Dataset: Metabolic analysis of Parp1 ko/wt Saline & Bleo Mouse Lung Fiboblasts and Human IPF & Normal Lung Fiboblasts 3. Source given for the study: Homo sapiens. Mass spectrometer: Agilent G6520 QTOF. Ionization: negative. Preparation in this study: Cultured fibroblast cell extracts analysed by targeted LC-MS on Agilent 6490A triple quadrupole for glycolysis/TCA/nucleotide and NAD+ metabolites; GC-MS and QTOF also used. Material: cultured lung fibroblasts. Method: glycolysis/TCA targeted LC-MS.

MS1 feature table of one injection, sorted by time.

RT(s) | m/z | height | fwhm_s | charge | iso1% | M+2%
696 | 135.892 | 8.4e2 | 16 | - | - | -
697 | 250.041 | 8.3e2 | 13 | - | - | -
698 | 223.025 | 7.3e2 | 20 | - | - | -
699 | 856.977 | 1.0e3 | 27 | - | - | -
699 | 693.968 | 7.0e2 | 39 | - | - | -
699 | 183.003 | 6.0e2 | 9 | - | - | -
699 | 982.426 | 5.8e2 | 8 | - | - | -
699 | 707.999 | 5.0e2 | 20 | - | - | -
699 | 345.008 | 4.9e2 | 9 | - | - | -
700 | 174.955 | 6.3e2 | 11 | - | - | -
700 | 1008.000 | 6.1e2 | 23 | - | - | -
701 | 316.059 | 6.3e2 | 14 | - | - | -
701 | 235.176 | 5.2e2 | 7 | - | - | -
702 | 423.092 | 8.7e2 | 8 | - | - | -
703 | 130.087 | 6.7e2 | 44 | - | - | -
703 | 271.155 | 5.0e2 | 12 | - | - | -
704 | 223.021 | 8.7e2 | 7 | - | - | -
704 | 195.031 | 6.1e2 | 6 | - | - | -
704 | 208.068 | 6.0e2 | 22 | - | - | -
705 | 258.921 | 6.8e2 | 12 | - | - | -
705 | 978.966 | 6.7e2 | 11 | - | - | -
705 | 262.062 | 6.3e2 | 10 | - | - | -
705 | 276.048 | 6.2e2 | 22 | - | - | -
705 | 470.255 | 6.2e2 | 21 | - | - | -
707 | 305.023 | 1.0e3 | 8 | - | - | -
707 | 195.809 | 7.0e2 | 37 | - | - | -
707 | 796.021 | 5.3e2 | 26 | - | - | -
708 | 232.925 | 1.0e3 | 14 | - | - | -
708 | 145.013 | 7.0e2 | 14 | - | - | -
709 | 135.895 | 1.0e3 | 32 | - | - | -
709 | 181.010 | 5.0e2 | 7 | - | - | -
711 | 101.024 | 8.9e2 | 21 | - | - | -
711 | 982.408 | 5.4e2 | 10 | - | - | -
711 | 271.083 | 5.2e2 | 8 | - | - | -
712 | 171.101 | 1.1e3 | 80 | - | - | -
712 | 1063.022 | 5.2e2 | 74 | - | - | -
713 | 757.973 | 5.6e2 | 7 | - | - | -
715 | 223.026 | 8.2e2 | 5 | - | - | -
715 | 728.997 | 6.5e2 | 22 | - | - | -
715 | 999.017 | 5.0e2 | 51 | - | - | -
716 | 150.884 | 6.4e2 | 10 | - | - | -
717 | 199.168 | 7.3e2 | 49 | - | - | -
717 | 208.071 | 7.0e2 | 36 | - | - | -
719 | 982.303 | 1.1e3 | 7 | - | - | -
719 | 284.269 | 9.3e2 | 9 | - | - | -
719 | 160.841 | 6.4e2 | 34 | - | - | -
720 | 299.006 | 7.7e2 | 6 | - | - | -
720 | 258.919 | 7.5e2 | 50 | - | - | -
720 | 268.796 | 6.6e2 | 14 | - | - | -
720 | 417.071 | 6.2e2 | 22 | - | - | -
720 | 138.017 | 5.7e2 | 19 | - | - | -
720 | 1007.989 | 5.1e2 | 17 | - | - | -
721 | 174.989 | 9.1e2 | 34 | - | - | -
721 | 269.249 | 5.4e2 | 6 | - | - | -
722 | 187.096 | 7.5e2 | 15 | - | - | -
723 | 199.172 | 5.1e2 | 12 | - | - | -
724 | 1008.012 | 6.0e2 | 8 | - | - | -
724 | 150.887 | 5.5e2 | 7 | - | - | -
724 | 387.023 | 4.9e2 | 20 | - | - | -
724 | 276.045 | 4.9e2 | 15 | - | - | -
727 | 152.880 | 5.7e2 | 18 | - | - | -
728 | 209.934 | 5.3e2 | 17 | - | - | -
729 | 978.976 | 6.2e2 | 36 | - | - | -
729 | 209.067 | 5.3e2 | 12 | - | - | -
729 | 1005.009 | 5.3e2 | 27 | - | - | -
730 | 882.021 | 5.1e2 | 16 | - | - | -
732 | 725.530 | 5.1e2 | 9 | - | - | -
733 | 199.168 | 5.7e2 | 10 | - | - | -
733 | 160.840 | 5.6e2 | 37 | - | - | -
734 | 194.906 | 9.4e2 | 21 | - | - | -
734 | 227.203 | 8.7e2 | 11 | - | - | -
734 | 150.885 | 6.9e2 | 61 | - | - | -
735 | 130.087 | 5.4e2 | 15 | - | - | -
735 | 198.968 | 4.9e2 | 7 | - | - | -
736 | 181.005 | 5.5e2 | 8 | - | - | -
737 | 299.003 | 9.5e2 | 12 | - | - | -
737 | 387.022 | 6.5e2 | 8 | - | - | -
740 | 268.803 | 5.4e2 | 10 | - | - | -
740 | 165.041 | 5.2e2 | 10 | - | - | -
740 | 345.085 | 5.0e2 | 16 | - | - | -
741 | 195.808 | 5.9e2 | 19 | - | - | -
742 | 882.030 | 5.0e2 | 11 | - | - | -
743 | 299.001 | 7.6e2 | 9 | - | - | -
744 | 199.803 | 5.2e2 | 10 | - | - | -
744 | 257.044 | 5.2e2 | 27 | - | - | -
745 | 181.008 | 9.2e2 | 52 | - | - | -
745 | 263.051 | 6.5e2 | 20 | - | - | -
745 | 728.992 | 6.1e2 | 14 | - | - | -
746 | 130.088 | 7.0e2 | 29 | - | - | -
746 | 125.040 | 6.9e2 | 8 | - | - | -
746 | 693.965 | 5.3e2 | 12 | - | - | -
747 | 152.884 | 6.9e2 | 17 | - | - | -
747 | 270.798 | 5.5e2 | 31 | - | - | -
747 | 255.821 | 5.4e2 | 29 | - | - | -
748 | 171.102 | 9.8e2 | 30 | - | - | -
748 | 135.894 | 9.3e2 | 20 | - | - | -
748 | 1007.998 | 5.7e2 | 26 | - | - | -
749 | 709.936 | 5.5e2 | 8 | - | - | -
750 | 268.799 | 7.0e2 | 43 | - | - | -
750 | 115.039 | 5.1e2 | 12 | - | - | -
750 | 994.027 | 5.0e2 | 20 | - | - | -
751 | 958.235 | 7.0e2 | 11 | - | - | -
751 | 978.985 | 6.9e2 | 17 | - | - | -
751 | 199.168 | 6.5e2 | 23 | - | - | -
751 | 345.013 | 6.1e2 | 19 | - | - | -
751 | 174.987 | 5.3e2 | 5 | - | - | -
751 | 116.929 | 5.1e2 | 25 | - | - | -
752 | 325.015 | 6.7e2 | 18 | - | - | -
752 | 939.997 | 5.7e2 | 24 | - | - | -
753 | 152.882 | 8.4e2 | 46 | - | - | -
753 | 141.124 | 7.4e2 | 57 | - | - | -
753 | 387.022 | 7.1e2 | 19 | - | - | -
753 | 1063.026 | 6.4e2 | 20 | - | - | -
754 | 299.001 | 9.0e2 | 10 | - | - | -
754 | 796.020 | 5.3e2 | 16 | - | - | -
755 | 256.849 | 6.1e2 | 11 | - | - | -
755 | 270.796 | 5.1e2 | 27 | - | - | -
756 | 345.090 | 5.2e2 | 26 | - | - | -
757 | 299.005 | 9.1e2 | 9 | - | - | -
757 | 129.090 | 7.4e2 | 50 | - | - | -
757 | 269.245 | 6.9e2 | 41 | - | - | -
758 | 281.249 | 9.8e2 | 26 | - | - | -
758 | 909.054 | 5.2e2 | 56 | - | - | -
761 | 288.907 | 9.7e2 | 35 | - | - | -
761 | 882.021 | 7.0e2 | 19 | - | - | -
761 | 276.045 | 4.9e2 | 10 | - | - | -
762 | 197.805 | 7.6e2 | 11 | - | - | -
762 | 192.068 | 4.9e2 | 43 | - | - | -
763 | 94.980 | 5.2e2 | 35 | - | - | -
764 | 176.043 | 8.6e2 | 18 | - | - | -
764 | 292.889 | 5.7e2 | 9 | - | - | -
765 | 940.004 | 5.4e2 | 5 | - | - | -
767 | 755.985 | 8.8e2 | 32 | - | - | -
767 | 1005.978 | 7.7e2 | 6 | - | - | -
767 | 256.848 | 5.3e2 | 12 | - | - | -
768 | 984.005 | 1.1e3 | 27 | - | - | -
768 | 195.811 | 7.2e2 | 26 | - | - | -
768 | 1007.990 | 5.8e2 | 26 | - | - | -
769 | 116.073 | 6.4e2 | 20 | - | - | -
769 | 728.993 | 5.8e2 | 31 | - | - | -
769 | 115.038 | 5.2e2 | 10 | - | - | -
771 | 118.971 | 7.7e2 | 9 | - | - | -
772 | 269.242 | 5.6e2 | 12 | - | - | -
773 | 192.957 | 5.7e2 | 90 | - | - | -
773 | 310.899 | 5.5e2 | 17 | - | - | -
773 | 194.940 | 5.3e2 | 8 | - | - | -
774 | 199.169 | 7.9e2 | 26 | - | - | -
774 | 263.049 | 6.8e2 | 9 | - | - | -
775 | 299.004 | 9.8e2 | 21 | - | - | -
775 | 208.072 | 5.4e2 | 6 | - | - | -
776 | 174.990 | 6.1e2 | 18 | - | - | -
776 | 693.973 | 5.5e2 | 13 | - | - | -
776 | 127.001 | 5.1e2 | 27 | - | - | -
776 | 209.932 | 5.0e2 | 18 | - | - | -
778 | 940.001 | 6.8e2 | 40 | - | - | -
778 | 387.019 | 5.3e2 | 6 | - | - | -
779 | 274.051 | 9.3e2 | 38 | - | - | -
779 | 268.802 | 7.0e2 | 12 | - | - | -
779 | 199.803 | 5.4e2 | 30 | - | - | -
780 | 417.071 | 6.0e2 | 63 | - | - | -
780 | 345.086 | 5.7e2 | 16 | - | - | -
781 | 195.047 | 6.3e2 | 5 | - | - | -
781 | 208.068 | 6.2e2 | 8 | - | - | -
782 | 136.934 | 5.8e2 | 11 | - | - | -
782 | 181.007 | 5.4e2 | 26 | - | - | -
783 | 269.248 | 5.0e2 | 10 | - | - | -
784 | 755.979 | 9.3e2 | 11 | - | - | -
785 | 223.027 | 7.4e2 | 9 | - | - | -
785 | 268.799 | 5.6e2 | 31 | - | - | -
786 | 288.910 | 7.3e2 | 37 | - | - | -
787 | 174.953 | 7.3e2 | 9 | - | - | -
787 | 325.019 | 7.0e2 | 31 | - | - | -
791 | 197.808 | 1.0e3 | 26 | - | - | -
791 | 274.049 | 1.0e3 | 11 | - | - | -
791 | 693.971 | 6.4e2 | 31 | - | - | -
792 | 255.822 | 6.9e2 | 57 | - | - | -
793 | 176.045 | 1.0e3 | 31 | - | - | -
793 | 345.084 | 5.2e2 | 7 | - | - | -
794 | 470.255 | 5.9e2 | 47 | - | - | -
795 | 195.045 | 6.4e2 | 8 | - | - | -
795 | 250.979 | 5.1e2 | 23 | - | - | -
796 | 581.956 | 8.3e2 | 39 | - | - | -
797 | 281.249 | 9.0e2 | 11 | - | - | -
797 | 208.071 | 6.9e2 | 39 | - | - | -
797 | 978.975 | 6.2e2 | 61 | - | - | -
797 | 728.990 | 6.1e2 | 10 | - | - | -
797 | 387.017 | 5.9e2 | 7 | - | - | -
797 | 270.939 | 5.9e2 | 14 | - | - | -
798 | 248.043 | 8.7e2 | 52 | - | - | -
798 | 288.907 | 7.5e2 | 9 | - | - | -
799 | 135.894 | 8.8e2 | 67 | - | - | -
799 | 195.043 | 7.4e2 | 9 | - | - | -
799 | 257.817 | 5.1e2 | 35 | - | - | -
801 | 250.038 | 5.6e2 | 12 | - | - | -
802 | 258.919 | 6.7e2 | 45 | - | - | -
803 | 130.087 | 8.2e2 | 74 | - | - | -
803 | 276.046 | 7.2e2 | 12 | - | - | -
803 | 982.307 | 6.4e2 | 4 | - | - | -
804 | 284.266 | 1.1e3 | 52 | - | - | -
804 | 136.932 | 6.5e2 | 11 | - | - | -
804 | 199.170 | 5.9e2 | 8 | - | - | -
804 | 250.983 | 4.9e2 | 9 | - | - | -
805 | 118.970 | 6.4e2 | 26 | - | - | -
807 | 174.952 | 5.7e2 | 11 | - | - | -
808 | 958.239 | 6.3e2 | 21 | - | - | -
808 | 299.003 | 6.1e2 | 12 | - | - | -
808 | 209.933 | 4.9e2 | 16 | - | - | -
809 | 121.031 | 9.6e2 | 39 | - | - | -
809 | 1063.025 | 5.9e2 | 21 | - | - | -
809 | 158.079 | 5.7e2 | 9 | - | - | -
810 | 281.247 | 8.3e2 | 34 | - | - | -
810 | 728.993 | 5.4e2 | 35 | - | - | -
811 | 235.178 | 8.2e2 | 35 | - | - | -
812 | 209.936 | 5.8e2 | 23 | - | - | -
812 | 1008.007 | 4.9e2 | 10 | - | - | -
814 | 235.180 | 8.0e2 | 45 | - | - | -
815 | 142.021 | 1.1e3 | 29 | - | - | -
815 | 173.955 | 5.4e2 | 24 | - | - | -
816 | 199.803 | 6.0e2 | 18 | - | - | -
816 | 269.247 | 5.6e2 | 9 | - | - | -
816 | 253.217 | 5.3e2 | 19 | - | - | -
817 | 227.202 | 1.0e3 | 19 | - | - | -
818 | 288.912 | 5.5e2 | 10 | - | - | -
819 | 258.919 | 8.8e2 | 18 | - | - | -
820 | 268.799 | 5.0e2 | 6 | - | - | -
822 | 271.153 | 6.5e2 | 9 | - | - | -
823 | 162.838 | 6.6e2 | 52 | - | - | -
823 | 417.071 | 5.5e2 | 34 | - | - | -
824 | 305.022 | 1.0e3 | 10 | - | - | -
824 | 299.002 | 9.1e2 | 8 | - | - | -
824 | 387.023 | 5.8e2 | 12 | - | - | -
824 | 118.969 | 5.4e2 | 28 | - | - | -
825 | 288.907 | 7.1e2 | 26 | - | - | -
825 | 257.819 | 6.0e2 | 12 | - | - | -
825 | 347.088 | 6.0e2 | 19 | - | - | -
826 | 487.286 | 6.6e2 | 17 | - | - | -
826 | 271.083 | 5.3e2 | 25 | - | - | -
827 | 254.958 | 6.1e2 | 12 | - | - | -
827 | 199.802 | 5.4e2 | 7 | - | - | -
829 | 208.072 | 5.7e2 | 38 | - | - | -
830 | 195.035 | 5.9e2 | 8 | - | - | -
830 | 250.036 | 5.7e2 | 10 | - | - | -
832 | 263.051 | 1.0e3 | 67 | - | - | -
832 | 176.043 | 9.3e2 | 31 | - | - | -
833 | 195.032 | 6.8e2 | 37 | - | - | -
834 | 253.217 | 6.2e2 | 4 | - | - | -
835 | 227.200 | 9.6e2 | 40 | - | - | -
835 | 978.975 | 5.8e2 | 99 | - | - | -
835 | 173.957 | 5.4e2 | 18 | - | - | -
835 | 199.806 | 4.9e2 | 16 | - | - | -
836 | 171.101 | 1.0e3 | 75 | - | - | -
836 | 197.807 | 9.7e2 | 29 | - | - | -
836 | 330.919 | 5.7e2 | 13 | - | - | -
837 | 129.093 | 6.2e2 | 9 | - | - | -
839 | 250.981 | 5.8e2 | 17 | - | - | -
839 | 709.940 | 5.4e2 | 84 | - | - | -
839 | 177.029 | 5.4e2 | 18 | - | - | -
840 | 248.046 | 9.4e2 | 7 | - | - | -
840 | 173.957 | 6.1e2 | 38 | - | - | -
840 | 939.994 | 5.2e2 | 4 | - | - | -
841 | 423.091 | 6.7e2 | 13 | - | - | -
841 | 250.037 | 5.5e2 | 10 | - | - | -
842 | 209.068 | 5.1e2 | 22 | - | - | -
843 | 160.840 | 6.9e2 | 65 | - | - | -
844 | 325.020 | 8.5e2 | 10 | - | - | -
845 | 142.019 | 9.4e2 | 31 | - | - | -
845 | 199.168 | 7.4e2 | 38 | - | - | -
845 | 271.084 | 5.3e2 | 11 | - | - | -
846 | 581.954 | 8.8e2 | 36 | - | - | -
846 | 253.215 | 6.5e2 | 21 | - | - | -
846 | 94.923 | 5.4e2 | 15 | - | - | -
847 | 856.983 | 7.0e2 | 65 | - | - | -
847 | 174.991 | 6.7e2 | 12 | - | - | -
847 | 270.938 | 6.6e2 | 26 | - | - | -
847 | 136.929 | 5.3e2 | 10 | - | - | -
847 | 187.095 | 5.0e2 | 8 | - | - | -
848 | 316.059 | 5.6e2 | 15 | - | - | -
849 | 487.289 | 6.0e2 | 8 | - | - | -
850 | 345.088 | 9.3e2 | 55 | - | - | -
851 | 1007.991 | 6.9e2 | 35 | - | - | -
851 | 339.031 | 6.1e2 | 22 | - | - | -
851 | 192.957 | 6.1e2 | 36 | - | - | -
853 | 130.084 | 5.9e2 | 15 | - | - | -
854 | 984.010 | 9.9e2 | 23 | - | - | -
854 | 250.040 | 5.3e2 | 16 | - | - | -
855 | 171.137 | 9.3e2 | 12 | - | - | -
855 | 330.916 | 6.0e2 | 39 | - | - | -
855 | 299.005 | 5.7e2 | 8 | - | - | -
855 | 882.029 | 5.4e2 | 9 | - | - | -
856 | 176.984 | 7.6e2 | 6 | - | - | -
856 | 1005.981 | 5.8e2 | 9 | - | - | -
858 | 258.920 | 1.0e3 | 49 | - | - | -
858 | 162.840 | 7.9e2 | 10 | - | - | -
858 | 118.969 | 7.2e2 | 12 | - | - | -
860 | 316.062 | 6.5e2 | 32 | - | - | -
860 | 269.244 | 5.9e2 | 25 | - | - | -
860 | 581.960 | 5.1e2 | 7 | - | - | -
861 | 209.933 | 7.6e2 | 15 | - | - | -
861 | 470.259 | 7.5e2 | 8 | - | - | -
862 | 197.805 | 9.4e2 | 14 | - | - | -
862 | 423.094 | 6.6e2 | 20 | - | - | -
863 | 983.992 | 1.1e3 | 10 | - | - | -
863 | 345.087 | 9.1e2 | 21 | - | - | -
863 | 312.904 | 7.0e2 | 9 | - | - | -
863 | 199.802 | 6.4e2 | 13 | - | - | -
863 | 160.839 | 5.4e2 | 7 | - | - | -
865 | 909.051 | 5.2e2 | 24 | - | - | -
866 | 176.986 | 7.5e2 | 15 | - | - | -
866 | 1063.018 | 6.4e2 | 49 | - | - | -
867 | 176.044 | 9.4e2 | 60 | - | - | -
867 | 195.812 | 9.0e2 | 8 | - | - | -
867 | 233.923 | 6.6e2 | 18 | - | - | -
867 | 162.838 | 5.9e2 | 25 | - | - | -
867 | 160.842 | 5.3e2 | 12 | - | - | -
868 | 195.809 | 9.2e2 | 89 | - | - | -
868 | 250.977 | 7.4e2 | 8 | - | - | -
868 | 136.932 | 6.7e2 | 15 | - | - | -
868 | 882.019 | 5.9e2 | 12 | - | - | -
868 | 287.910 | 5.1e2 | 19 | - | - | -
869 | 171.137 | 1.1e3 | 8 | - | - | -
869 | 339.029 | 6.2e2 | 24 | - | - | -
870 | 234.922 | 1.0e3 | 26 | - | - | -
870 | 281.247 | 8.2e2 | 22 | - | - | -
870 | 250.981 | 8.0e2 | 27 | - | - | -
870 | 199.806 | 6.2e2 | 8 | - | - | -
870 | 235.182 | 5.5e2 | 5 | - | - | -
871 | 327.015 | 6.8e2 | 22 | - | - | -
871 | 208.069 | 5.8e2 | 9 | - | - | -
872 | 470.251 | 9.9e2 | 18 | - | - | -
872 | 388.130 | 5.5e2 | 34 | - | - | -
872 | 513.294 | 5.0e2 | 36 | - | - | -
873 | 472.250 | 5.7e2 | 13 | - | - | -
873 | 417.069 | 5.2e2 | 46 | - | - | -
874 | 489.279 | 5.1e2 | 24 | - | - | -
874 | 177.038 | 4.9e2 | 21 | - | - | -
876 | 305.023 | 7.1e2 | 41 | - | - | -
876 | 115.040 | 5.6e2 | 10 | - | - | -
877 | 227.201 | 9.4e2 | 70 | - | - | -
877 | 197.809 | 5.7e2 | 7 | - | - | -
877 | 130.087 | 5.4e2 | 28 | - | - | -
877 | 116.071 | 5.2e2 | 14 | - | - | -
877 | 635.353 | 5.0e2 | 67 | - | - | -
878 | 299.000 | 7.5e2 | 11 | - | - | -
878 | 663.345 | 5.0e2 | 13 | - | - | -
879 | 984.006 | 1.1e3 | 12 | - | - | -
879 | 755.981 | 9.7e2 | 83 | - | - | -
879 | 171.101 | 9.5e2 | 36 | - | - | -
879 | 598.010 | 5.7e2 | 17 | - | - | -
879 | 328.041 | 5.3e2 | 11 | - | - | -
879 | 253.218 | 4.9e2 | 11 | - | - | -
880 | 778.016 | 7.8e2 | 19 | - | - | -
880 | 135.895 | 7.5e2 | 17 | - | - | -
880 | 258.921 | 7.5e2 | 16 | - | - | -
881 | 684.082 | 9.0e2 | 14 | - | - | -
881 | 993.654 | 7.7e2 | 8 | 1 | 42 | -
881 | 619.990 | 6.8e2 | 14 | - | - | -
882 | 782.005 | 5.0e2 | 35 | - | - | -
883 | 662.601 | 5.1e2 | 7 | - | - | -
883 | 142.019 | 4.9e2 | 18 | - | - | -
885 | 129.090 | 6.7e2 | 39 | - | - | -
885 | 255.820 | 5.4e2 | 13 | - | - | -
886 | 227.202 | 9.1e2 | 8 | - | - | -
886 | 192.955 | 6.2e2 | 11 | - | - | -
886 | 173.955 | 5.6e2 | 14 | - | - | -
887 | 968.010 | 7.0e2 | 5 | - | - | -
887 | 503.277 | 4.9e2 | 26 | - | - | -
890 | 882.023 | 6.1e2 | 11 | - | - | -
891 | 208.070 | 8.1e2 | 23 | - | - | -
891 | 263.053 | 6.5e2 | 12 | - | - | -
891 | 195.034 | 5.3e2 | 6 | - | - | -
892 | 470.258 | 7.4e2 | 10 | - | - | -
892 | 142.019 | 5.2e2 | 6 | - | - | -
893 | 984.004 | 1.0e3 | 17 | - | - | -
893 | 728.994 | 6.3e2 | 28 | - | - | -
894 | 299.004 | 7.6e2 | 27 | - | - | -
894 | 177.032 | 6.1e2 | 9 | - | - | -
894 | 939.990 | 5.2e2 | 7 | - | - | -
896 | 1007.993 | 6.1e2 | 45 | - | - | -
896 | 223.021 | 5.9e2 | 18 | - | - | -
897 | 501.258 | 5.4e2 | 23 | - | - | -
898 | 248.045 | 1.0e3 | 19 | - | - | -
898 | 513.294 | 5.6e2 | 4 | - | - | -
899 | 263.052 | 7.6e2 | 6 | - | - | -
900 | 856.974 | 7.3e2 | 24 | - | - | -
900 | 364.890 | 6.5e2 | 16 | - | - | -
901 | 250.982 | 7.9e2 | 16 | - | - | -
901 | 129.090 | 5.9e2 | 27 | - | - | -
902 | 345.086 | 1.1e3 | 33 | - | - | -
902 | 195.032 | 6.6e2 | 17 | - | - | -
903 | 276.044 | 6.2e2 | 14 | - | - | -
903 | 199.168 | 5.6e2 | 16 | - | - | -
904 | 345.091 | 7.9e2 | 13 | - | - | -
905 | 116.969 | 1.0e3 | 22 | - | - | -
905 | 233.921 | 1.0e3 | 14 | - | - | -
905 | 199.804 | 5.7e2 | 41 | - | - | -
905 | 332.917 | 5.4e2 | 36 | - | - | -
906 | 248.042 | 1.1e3 | 8 | - | - | -
906 | 336.897 | 6.7e2 | 9 | - | - | -
907 | 176.985 | 6.6e2 | 8 | - | - | -
907 | 882.018 | 6.1e2 | 31 | - | - | -
